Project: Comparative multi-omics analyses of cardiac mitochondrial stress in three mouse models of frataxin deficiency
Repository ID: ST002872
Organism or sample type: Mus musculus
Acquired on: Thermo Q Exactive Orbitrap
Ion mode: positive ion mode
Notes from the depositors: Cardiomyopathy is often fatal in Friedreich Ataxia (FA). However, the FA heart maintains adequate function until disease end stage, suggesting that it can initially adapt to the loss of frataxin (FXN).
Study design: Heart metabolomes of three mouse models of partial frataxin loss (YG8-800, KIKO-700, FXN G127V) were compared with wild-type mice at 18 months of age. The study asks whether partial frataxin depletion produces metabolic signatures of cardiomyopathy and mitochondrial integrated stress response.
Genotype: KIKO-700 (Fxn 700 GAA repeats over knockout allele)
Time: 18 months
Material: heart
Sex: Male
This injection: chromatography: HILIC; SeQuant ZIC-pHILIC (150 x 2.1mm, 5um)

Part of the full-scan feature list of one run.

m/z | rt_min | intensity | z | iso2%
83.060 | 0.12 | 2.9e6 | - | -
83.060 | 0.36 | 3.9e6 | - | -
81.045 | 0.39 | 1.9e6 | - | -
83.060 | 0.41 | 3.3e6 | - | -
81.045 | 0.61 | 1.8e6 | - | -
81.045 | 0.67 | 1.9e6 | - | -
83.060 | 0.87 | 3.8e6 | - | -
81.045 | 0.87 | 1.8e6 | - | -
158.154 | 1.03 | 6.6e5 | - | -
122.081 | 1.19 | 1.2e6 | - | -
118.086 | 1.21 | 1.1e6 | - | -
171.149 | 1.48 | 1.4e6 | - | -
158.154 | 1.50 | 6.2e5 | - | -
118.086 | 1.61 | 1.0e6 | - | -
114.091 | 1.65 | 8.5e5 | - | -
158.154 | 1.65 | 6.3e5 | - | -
83.060 | 1.83 | 5.1e6 | - | -
654.332 | 1.83 | 5.7e5 | 1 | 10
848.631 | 1.83 | 5.2e5 | 1 | 13
790.589 | 1.83 | 4.3e5 | 1 | 13
421.317 | 1.87 | 2.0e6 | 1 | 3
616.464 | 1.87 | 6.6e5 | 1 | 7
393.286 | 1.89 | 8.5e6 | 1 | 3
376.259 | 1.89 | 3.4e6 | 1 | 3
558.422 | 1.89 | 2.3e6 | 1 | 6
460.270 | 1.92 | 1.2e6 | 1 | 5
500.380 | 1.94 | 6.8e6 | 1 | 5
83.060 | 1.94 | 6.3e6 | 1 | -
432.238 | 1.94 | 1.2e6 | 1 | 5
415.212 | 1.94 | 1.2e6 | 1 | 5
311.126 | 1.94 | 4.2e5 | 1 | -
304.176 | 1.96 | 8.2e5 | 1 | -
442.338 | 1.98 | 1.0e7 | 1 | 4
114.066 | 1.98 | 6.8e6 | - | -
122.081 | 1.98 | 1.2e6 | - | -
425.311 | 1.98 | 4.8e5 | 1 | -
505.335 | 1.98 | 4.8e5 | 1 | -
447.293 | 2.00 | 9.9e5 | 1 | 5
367.269 | 2.02 | 1.8e6 | 1 | 3
288.253 | 2.04 | 6.2e5 | 1 | -
716.436 | 2.04 | 4.2e5 | 2 | -
384.296 | 2.06 | 6.7e6 | 1 | 3
650.396 | 2.06 | 7.0e5 | 2 | -
672.409 | 2.06 | 6.1e5 | 2 | -
694.423 | 2.06 | 5.4e5 | 2 | -
114.066 | 2.08 | 7.6e6 | - | -
83.060 | 2.08 | 7.2e6 | - | -
309.227 | 2.08 | 3.8e6 | 1 | 1
326.254 | 2.08 | 2.4e6 | 1 | 2
81.045 | 2.08 | 2.0e6 | - | -
389.251 | 2.08 | 1.7e6 | 1 | 3
331.209 | 2.08 | 1.2e6 | 1 | -
628.383 | 2.08 | 8.2e5 | 2 | -
606.370 | 2.08 | 6.9e5 | 2 | -
584.357 | 2.08 | 6.0e5 | 2 | -
562.344 | 2.08 | 5.2e5 | 2 | -
236.149 | 2.12 | 1.0e6 | 1 | -
219.123 | 2.12 | 8.8e5 | 1 | -
113.060 | 2.12 | 7.0e5 | 1 | -
217.107 | 2.12 | 4.7e5 | 1 | -
736.433 | 2.12 | 4.5e5 | 1 | -
296.243 | 2.15 | 6.3e5 | 1 | -
251.185 | 2.17 | 1.1e7 | 1 | 1
273.167 | 2.17 | 2.2e6 | 1 | -
268.212 | 2.17 | 6.7e5 | 1 | -
171.149 | 2.19 | 1.3e6 | - | -
648.381 | 2.19 | 9.1e5 | 1 | -
692.407 | 2.19 | 6.5e5 | 1 | -
608.386 | 2.19 | 5.6e5 | 1 | 6
520.333 | 2.21 | 1.2e6 | 1 | 5
524.372 | 2.21 | 1.0e6 | 1 | 6
604.354 | 2.21 | 1.0e6 | 1 | -
564.360 | 2.21 | 8.1e5 | 1 | 7
560.328 | 2.25 | 1.0e6 | 1 | -
476.307 | 2.27 | 1.9e6 | 1 | 4
516.302 | 2.27 | 9.8e5 | 1 | -
432.281 | 2.30 | 3.0e6 | 1 | 4
291.199 | 2.30 | 5.9e5 | 1 | 5
83.060 | 2.32 | 5.6e6 | - | -
193.144 | 2.32 | 1.5e6 | 1 | -
472.276 | 2.32 | 6.4e5 | 1 | -
210.170 | 2.32 | 4.7e5 | 1 | -
388.254 | 2.34 | 3.6e6 | 1 | -
215.126 | 2.34 | 6.3e5 | 1 | -
496.340 | 2.36 | 6.5e5 | - | -
344.228 | 2.38 | 3.6e6 | 1 | 2
327.201 | 2.41 | 5.2e5 | 1 | -
300.202 | 2.47 | 2.6e6 | 1 | 2
283.175 | 2.47 | 1.0e6 | 1 | -
305.157 | 2.47 | 6.2e5 | 1 | -
328.233 | 2.47 | 4.9e5 | 1 | -
256.175 | 2.56 | 1.6e6 | 1 | -
122.081 | 2.56 | 1.1e6 | - | -
136.062 | 2.56 | 9.6e5 | - | -
284.207 | 2.56 | 9.1e5 | 1 | -
261.131 | 2.56 | 8.1e5 | 1 | -
83.060 | 2.58 | 5.0e6 | - | -
239.149 | 2.58 | 2.1e6 | 1 | -
88.076 | 2.60 | 6.2e6 | 1 | -
192.160 | 2.60 | 3.0e6 | 1 | -
88.076 | 2.62 | 6.2e6 | 1 | -
219.084 | 2.67 | 4.3e5 | 1 | -
218.212 | 2.69 | 8.2e5 | 1 | -
114.091 | 2.71 | 2.6e6 | 1 | -
195.123 | 2.73 | 3.9e6 | 1 | 1
123.055 | 2.73 | 1.5e6 | - | -
217.105 | 2.73 | 1.3e6 | 1 | -
240.181 | 2.73 | 1.3e6 | 1 | -
212.149 | 2.73 | 6.6e5 | 1 | -
83.060 | 2.76 | 4.1e6 | - | -
136.062 | 2.76 | 9.2e5 | - | -
316.248 | 2.76 | 7.4e5 | 1 | -
171.149 | 2.80 | 1.3e6 | - | -
239.079 | 2.82 | 1.0e6 | 1 | -
198.053 | 2.82 | 8.1e5 | 1 | -
226.084 | 2.82 | 5.7e5 | 1 | -
169.076 | 2.84 | 7.1e5 | 1 | -
189.074 | 2.87 | 2.0e6 | 1 | -
122.081 | 2.91 | 1.1e6 | - | -
146.081 | 2.93 | 5.8e5 | 1 | 8
196.155 | 2.95 | 6.1e5 | 1 | -
244.191 | 2.95 | 5.5e5 | 1 | -
151.097 | 2.98 | 5.1e6 | 1 | 1
288.217 | 2.98 | 3.1e6 | 1 | 2
168.123 | 2.98 | 2.0e6 | 1 | -
173.079 | 2.98 | 1.8e6 | 1 | -
90.055 | 3.00 | 3.9e6 | 1 | -
124.087 | 3.00 | 1.0e6 | 1 | -
247.167 | 3.02 | 3.3e6 | 1 | 1
181.029 | 3.07 | 8.4e5 | - | -
122.081 | 3.09 | 1.1e6 | - | -
136.062 | 3.11 | 9.2e5 | - | -
114.091 | 3.20 | 8.8e5 | - | -
298.097 | 3.20 | 5.7e5 | 1 | 4
124.059 | 3.29 | 1.1e6 | - | -
118.086 | 3.33 | 1.0e6 | - | -
146.081 | 3.35 | 1.8e6 | - | -
260.186 | 3.44 | 1.6e6 | - | -
136.062 | 3.48 | 9.7e5 | - | -
123.055 | 3.50 | 3.0e7 | 1 | -
118.086 | 3.53 | 8.7e5 | - | -
146.081 | 3.59 | 5.0e6 | 1 | -
83.060 | 3.59 | 4.7e6 | - | -
158.081 | 3.59 | 1.2e6 | 1 | -
153.066 | 3.59 | 9.3e5 | - | -
153.066 | 3.70 | 9.2e5 | 1 | -
136.062 | 3.72 | 8.8e5 | - | -
114.091 | 3.83 | 8.9e5 | - | -
83.060 | 3.86 | 3.8e6 | - | -
171.149 | 3.95 | 1.3e6 | - | -
176.092 | 4.01 | 1.1e6 | - | -
81.045 | 4.13 | 1.9e6 | - | -
95.060 | 4.13 | 7.6e5 | - | -
83.060 | 4.15 | 3.9e6 | - | -
158.081 | 4.35 | 1.7e6 | 1 | -
176.092 | 4.37 | 3.5e6 | 1 | 1
176.092 | 4.48 | 3.1e6 | - | -
246.170 | 4.50 | 2.0e6 | 1 | -
134.081 | 4.57 | 5.7e5 | - | -
176.092 | 4.64 | 2.1e6 | - | -
247.167 | 4.64 | 1.6e6 | 1 | -
171.149 | 4.64 | 1.3e6 | - | -
118.086 | 4.64 | 8.1e5 | - | -
134.081 | 4.73 | 2.3e6 | 1 | -
181.029 | 4.73 | 1.2e6 | - | -
83.060 | 4.75 | 4.1e6 | - | -
194.118 | 4.82 | 4.4e5 | - | -
130.159 | 4.84 | 2.0e6 | 1 | -
244.154 | 4.90 | 1.1e6 | 1 | -
217.107 | 4.95 | 5.4e5 | 1 | -
81.045 | 4.97 | 1.8e6 | - | -
122.081 | 4.97 | 1.2e6 | - | -
257.100 | 4.97 | 9.9e5 | 1 | -
252.144 | 4.97 | 5.3e5 | 1 | -
235.118 | 4.97 | 4.9e5 | 1 | -
208.100 | 5.01 | 1.3e7 | 1 | 4
240.102 | 5.01 | 5.1e6 | 1 | 1
230.082 | 5.01 | 1.4e6 | 1 | 4
126.022 | 5.03 | 4.5e5 | - | -
83.060 | 5.08 | 5.5e6 | - | -
118.086 | 5.08 | 8.1e5 | - | -
150.113 | 5.12 | 1.8e6 | 1 | -
114.091 | 5.12 | 8.2e5 | - | -
232.154 | 5.25 | 3.6e7 | 1 | 1
160.133 | 5.29 | 1.0e6 | 1 | -
105.042 | 5.31 | 5.8e5 | - | -
83.060 | 5.35 | 7.2e6 | 1 | -
269.102 | 5.35 | 2.0e6 | - | -
81.045 | 5.35 | 1.8e6 | - | -
268.119 | 5.35 | 1.2e6 | - | -
268.116 | 5.35 | 1.1e6 | - | -
118.086 | 5.37 | 1.2e6 | - | -
268.104 | 5.39 | 1.7e8 | 1 | 1
290.086 | 5.41 | 1.4e6 | 1 | -
234.077 | 5.43 | 7.9e5 | 1 | 8
350.095 | 5.43 | 5.8e5 | 1 | -
230.139 | 5.49 | 8.6e5 | 1 | -
83.060 | 5.51 | 6.4e6 | - | -
118.086 | 5.51 | 1.6e6 | - | -
122.081 | 5.51 | 1.3e6 | - | -
82.053 | 5.51 | 4.6e5 | - | -
136.062 | 5.55 | 1.7e7 | 1 | -
274.090 | 5.55 | 1.5e6 | 1 | 2
276.180 | 5.57 | 2.7e6 | 1 | 1
118.086 | 5.61 | 1.5e6 | - | -
83.060 | 5.66 | 4.7e6 | - | -
115.070 | 5.72 | 1.0e6 | - | -
146.118 | 5.72 | 9.6e5 | - | -
180.102 | 5.77 | 4.9e5 | 1 | -
114.066 | 5.79 | 2.7e7 | 1 | -
227.125 | 5.79 | 2.7e6 | 1 | -
136.048 | 5.79 | 1.3e6 | 1 | -
172.119 | 5.79 | 9.8e5 | - | -
146.118 | 5.81 | 1.9e6 | - | -
165.051 | 5.81 | 1.5e6 | - | -
122.081 | 5.81 | 1.4e6 | - | -
210.134 | 5.83 | 1.0e6 | 1 | -
115.070 | 5.88 | 1.2e6 | - | -
83.060 | 5.96 | 4.7e6 | - | -
114.091 | 5.96 | 7.8e5 | - | -
83.060 | 6.01 | 5.3e6 | - | -
218.139 | 6.03 | 5.7e7 | 1 | 1
240.121 | 6.03 | 6.2e5 | 1 | -
146.118 | 6.05 | 1.1e7 | 1 | -
216.171 | 6.05 | 8.9e5 | 1 | 4
147.121 | 6.05 | 7.7e5 | 1 | -
158.118 | 6.07 | 9.8e6 | 1 | -
122.081 | 6.09 | 1.5e6 | - | -
241.155 | 6.15 | 7.7e6 | 1 | 1
83.060 | 6.15 | 6.3e6 | - | -
171.149 | 6.20 | 1.3e6 | - | -
229.167 | 6.20 | 1.0e6 | 1 | -
159.028 | 6.20 | 7.4e5 | - | -
165.051 | 6.22 | 1.8e6 | - | -
114.091 | 6.22 | 8.1e5 | - | -
229.155 | 6.24 | 1.4e8 | 1 | 1
114.066 | 6.24 | 4.8e6 | - | -
251.137 | 6.24 | 2.2e6 | 1 | -
457.302 | 6.24 | 1.8e6 | 1 | 4
122.081 | 6.24 | 1.6e6 | - | -
230.152 | 6.24 | 9.7e5 | - | -
137.046 | 6.37 | 2.3e7 | 1 | -
118.086 | 6.37 | 7.1e5 | - | -
159.028 | 6.39 | 6.3e6 | 1 | -
200.054 | 6.39 | 1.5e6 | 1 | -
295.066 | 6.39 | 1.2e6 | 1 | -
175.002 | 6.39 | 6.8e5 | 1 | 7
178.086 | 6.52 | 4.4e5 | 1 | -
241.061 | 6.56 | 6.5e5 | 1 | -
203.063 | 6.56 | 4.7e5 | 1 | 18
184.057 | 6.56 | 4.5e5 | 1 | 16
200.034 | 6.58 | 9.8e5 | 1 | -
174.160 | 6.60 | 5.3e5 | 1 | -
83.060 | 6.65 | 4.2e6 | - | -
144.102 | 6.67 | 3.3e7 | 1 | -
202.155 | 6.67 | 2.8e6 | 1 | -
145.105 | 6.67 | 2.6e6 | 1 | -
262.165 | 6.75 | 5.1e6 | 1 | 1
76.076 | 6.75 | 1.5e6 | - | -
219.170 | 6.77 | 1.5e6 | 1 | -
118.086 | 6.77 | 9.3e5 | - | -
166.086 | 6.80 | 2.1e7 | 1 | -
120.081 | 6.80 | 6.4e6 | 1 | -
215.139 | 6.80 | 1.0e6 | - | -
210.050 | 6.80 | 4.6e5 | 1 | -
151.144 | 6.82 | 2.5e6 | 1 | -
114.091 | 6.84 | 8.2e5 | - | -
122.081 | 6.86 | 1.5e6 | - | -
118.123 | 6.86 | 6.3e5 | 1 | -
85.028 | 6.90 | 6.4e5 | - | -
204.106 | 6.90 | 4.9e5 | - | -
204.109 | 6.92 | 1.0e6 | - | -
204.115 | 6.94 | 2.3e6 | 1 | -
204.123 | 6.99 | 4.6e8 | 1 | 1
407.239 | 6.99 | 1.0e7 | 1 | 3
83.060 | 6.99 | 7.7e6 | - | -
114.066 | 6.99 | 5.8e6 | - | -
226.105 | 6.99 | 4.7e6 | 1 | -
123.055 | 6.99 | 2.2e6 | - | -
133.105 | 6.99 | 2.1e6 | 1 | -
81.045 | 6.99 | 2.1e6 | - | -
122.081 | 6.99 | 2.0e6 | - | -
118.086 | 6.99 | 1.6e6 | - | -
205.121 | 6.99 | 1.3e6 | - | -
145.050 | 6.99 | 9.0e5 | 1 | -
85.028 | 6.99 | 8.5e5 | 1 | -
95.060 | 6.99 | 8.2e5 | - | -
432.271 | 6.99 | 7.8e5 | 1 | -
132.102 | 7.01 | 3.4e7 | 1 | -
137.046 | 7.01 | 1.2e6 | - | -
86.096 | 7.03 | 2.5e6 | 1 | -
204.110 | 7.03 | 1.3e6 | - | -
173.129 | 7.03 | 7.4e5 | 1 | -
204.142 | 7.03 | 4.7e5 | - | -
86.096 | 7.05 | 3.1e6 | - | -
140.002 | 7.05 | 4.8e5 | - | -
119.090 | 7.07 | 1.2e6 | - | -
130.086 | 7.07 | 5.4e5 | - | -
321.202 | 7.11 | 2.0e6 | 1 | -
86.096 | 7.11 | 1.9e6 | - | -
136.062 | 7.17 | 1.7e6 | - | -
257.147 | 7.17 | 8.1e5 | 1 | -
118.086 | 7.19 | 6.7e7 | 1 | -
119.090 | 7.19 | 3.7e6 | 1 | -
140.068 | 7.19 | 2.0e6 | 1 | -
235.165 | 7.19 | 4.4e5 | - | -
291.070 | 7.21 | 8.9e6 | 1 | -
114.091 | 7.21 | 8.7e5 | - | -
408.149 | 7.21 | 4.8e5 | 1 | -
269.088 | 7.23 | 1.3e7 | 1 | 1
220.118 | 7.23 | 5.5e6 | 1 | 1
559.151 | 7.23 | 2.8e6 | 1 | 5
537.169 | 7.23 | 2.2e6 | 1 | 5
242.100 | 7.23 | 1.2e6 | 1 | -
307.044 | 7.23 | 1.1e6 | 1 | -
408.083 | 7.23 | 4.3e5 | 1 | -
178.073 | 7.23 | 4.3e5 | 1 | -
137.046 | 7.26 | 3.7e7 | 1 | -
176.140 | 7.26 | 5.4e6 | - | -
138.043 | 7.26 | 5.3e5 | - | -
118.083 | 7.26 | 4.2e5 | - | -
218.139 | 7.28 | 8.3e5 | 1 | -
332.097 | 7.32 | 2.0e6 | - | -
423.135 | 7.36 | 6.0e5 | 1 | -
248.149 | 7.38 | 4.5e7 | 1 | 1
155.054 | 7.40 | 4.8e6 | 1 | -
86.096 | 7.42 | 1.6e6 | 1 | -
83.060 | 7.44 | 5.1e6 | - | -
81.045 | 7.44 | 1.5e6 | - | -
176.128 | 7.47 | 9.1e6 | 1 | -
83.060 | 7.53 | 4.4e6 | - | -
222.005 | 7.60 | 7.2e5 | - | -
181.029 | 7.68 | 6.2e6 | - | -
114.066 | 7.68 | 4.8e6 | - | -
138.055 | 7.68 | 4.4e6 | 1 | -
165.051 | 7.68 | 2.9e6 | - | -
122.081 | 7.68 | 2.0e6 | - | -
166.086 | 7.68 | 1.1e6 | 1 | -
162.113 | 7.68 | 5.1e5 | 1 | -
205.097 | 7.77 | 3.7e6 | 1 | -
188.071 | 7.77 | 2.2e6 | 1 | -
244.093 | 7.77 | 1.6e6 | 1 | -
112.051 | 7.77 | 9.8e5 | 1 | -
266.075 | 7.79 | 1.0e6 | 1 | -
150.059 | 7.81 | 1.1e7 | 1 | 4
133.032 | 7.81 | 1.2e6 | 1 | 4
114.091 | 7.83 | 7.5e5 | - | -
246.095 | 7.83 | 6.8e5 | 1 | -
180.033 | 7.85 | 6.9e5 | 1 | -
83.060 | 7.90 | 4.1e6 | - | -
196.097 | 8.00 | 1.2e6 | 1 | -
227.087 | 8.00 | 9.5e5 | 1 | -
104.071 | 8.08 | 1.6e6 | 1 | -
123.055 | 8.11 | 1.8e6 | - | -
148.097 | 8.11 | 4.8e5 | 1 | -
130.086 | 8.15 | 2.0e6 | 1 | -
136.062 | 8.15 | 1.4e6 | - | -
122.081 | 8.27 | 2.1e6 | - | -
176.128 | 8.27 | 5.1e5 | 1 | -
184.064 | 8.27 | 4.8e5 | 1 | -
192.123 | 8.27 | 4.2e5 | 1 | 79
83.060 | 8.29 | 3.8e6 | - | -
136.062 | 8.29 | 1.4e6 | - | -
181.029 | 8.33 | 6.4e6 | - | -
118.086 | 8.35 | 1.8e7 | 1 | -
72.081 | 8.35 | 9.9e5 | 1 | -
241.155 | 8.37 | 6.3e6 | 1 | 1
170.093 | 8.37 | 5.7e6 | 1 | 1
104.107 | 8.37 | 2.3e6 | - | -
124.087 | 8.37 | 8.2e5 | 1 | -
160.097 | 8.39 | 3.0e6 | 1 | -
117.074 | 8.39 | 2.0e6 | 1 | 3
116.071 | 8.41 | 3.6e7 | 1 | -
136.062 | 8.43 | 1.4e6 | - | -
306.081 | 8.43 | 1.2e6 | 1 | -
284.099 | 8.43 | 7.5e5 | 1 | -
299.119 | 8.43 | 7.2e5 | 1 | -
152.057 | 8.43 | 6.8e5 | 1 | -
70.065 | 8.43 | 4.6e5 | - | -
117.074 | 8.45 | 2.0e6 | 1 | -
114.092 | 8.45 | 7.2e5 | - | -
255.065 | 8.45 | 5.8e5 | 1 | -
83.060 | 8.47 | 3.9e6 | - | -
122.081 | 8.49 | 1.8e6 | - | -
165.051 | 8.51 | 3.3e6 | 1 | 14
83.060 | 8.54 | 3.9e6 | - | -
239.106 | 8.54 | 1.3e6 | 1 | -
182.032 | 8.54 | 4.4e5 | 1 | -
104.107 | 8.56 | 4.1e7 | 1 | -
229.167 | 8.58 | 5.8e5 | - | -
229.155 | 8.62 | 8.9e7 | 1 | 1
83.060 | 8.62 | 3.9e6 | - | -
251.137 | 8.62 | 7.3e5 | 1 | -
230.152 | 8.62 | 6.7e5 | - | -
114.091 | 8.62 | 6.6e5 | - | -
140.002 | 8.62 | 6.5e5 | - | -
181.029 | 8.64 | 7.1e6 | - | -
222.055 | 8.64 | 4.0e6 | 1 | -
241.050 | 8.64 | 1.4e6 | - | -
225.072 | 8.64 | 4.9e5 | 1 | -
